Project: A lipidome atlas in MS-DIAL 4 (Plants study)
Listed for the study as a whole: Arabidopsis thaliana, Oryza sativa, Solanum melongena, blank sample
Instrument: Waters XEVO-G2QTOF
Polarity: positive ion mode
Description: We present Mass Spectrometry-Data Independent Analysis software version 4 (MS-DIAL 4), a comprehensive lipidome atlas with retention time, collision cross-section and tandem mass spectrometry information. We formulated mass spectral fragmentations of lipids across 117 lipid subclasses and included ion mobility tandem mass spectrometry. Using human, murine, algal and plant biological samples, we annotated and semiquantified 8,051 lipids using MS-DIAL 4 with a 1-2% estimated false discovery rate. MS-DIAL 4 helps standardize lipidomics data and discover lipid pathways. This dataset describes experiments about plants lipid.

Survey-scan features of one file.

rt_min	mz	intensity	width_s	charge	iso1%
7.66	1182.775	1.0e3	11	-	-
7.66	712.481	1.0e3	4	-	-
7.66	895.540	1.0e3	16	-	-
7.66	778.541	9.5e2	7	-	-
7.66	407.365	9.0e2	6	-	-
7.66	834.770	6.4e2	11	-	-
7.66	907.523	6.2e2	11	-	-
7.66	269.226	5.4e2	11	-	-
7.66	156.115	4.4e2	12	-	-
7.66	410.380	2.8e2	10	-	-
7.67	147.932	2.0e3	23	-	-
7.67	149.932	1.9e3	34	-	-
7.67	716.687	1.8e3	6	-	-
7.67	862.747	1.6e3	5	-	-
7.67	190.958	1.6e3	11	-	-
7.67	177.161	1.4e3	6	-	-
7.67	552.420	1.0e3	17	-	-
7.67	444.373	9.1e2	17	-	-
7.67	151.096	8.6e2	19	-	-
7.67	569.433	7.5e2	18	-	-
7.67	393.292	4.5e2	19	-	-
7.67	371.321	3.9e2	7	-	-
7.70	707.661	2.2e3	9	-	-
7.70	595.489	1.6e3	9	1	32
7.70	203.179	1.1e3	8	-	-
7.70	747.618	1.1e3	11	-	-
7.70	538.371	1.1e3	6	-	-
7.70	137.134	3.9e2	5	-	-
7.70	875.791	3.2e2	13	-	-
7.72	708.629	2.8e3	7	1	39
7.72	764.633	2.5e3	12	1	69
7.72	652.664	2.1e3	14	-	-
7.72	188.958	1.6e3	25	-	-
7.72	1180.781	1.6e3	9	-	-
7.72	391.333	1.5e3	10	1	22
7.72	642.622	1.4e3	8	-	-
7.72	1179.779	1.3e3	8	-	-
7.72	551.419	1.2e3	7	-	-
7.72	943.804	1.2e3	11	-	-
7.72	419.315	7.4e2	39	-	-
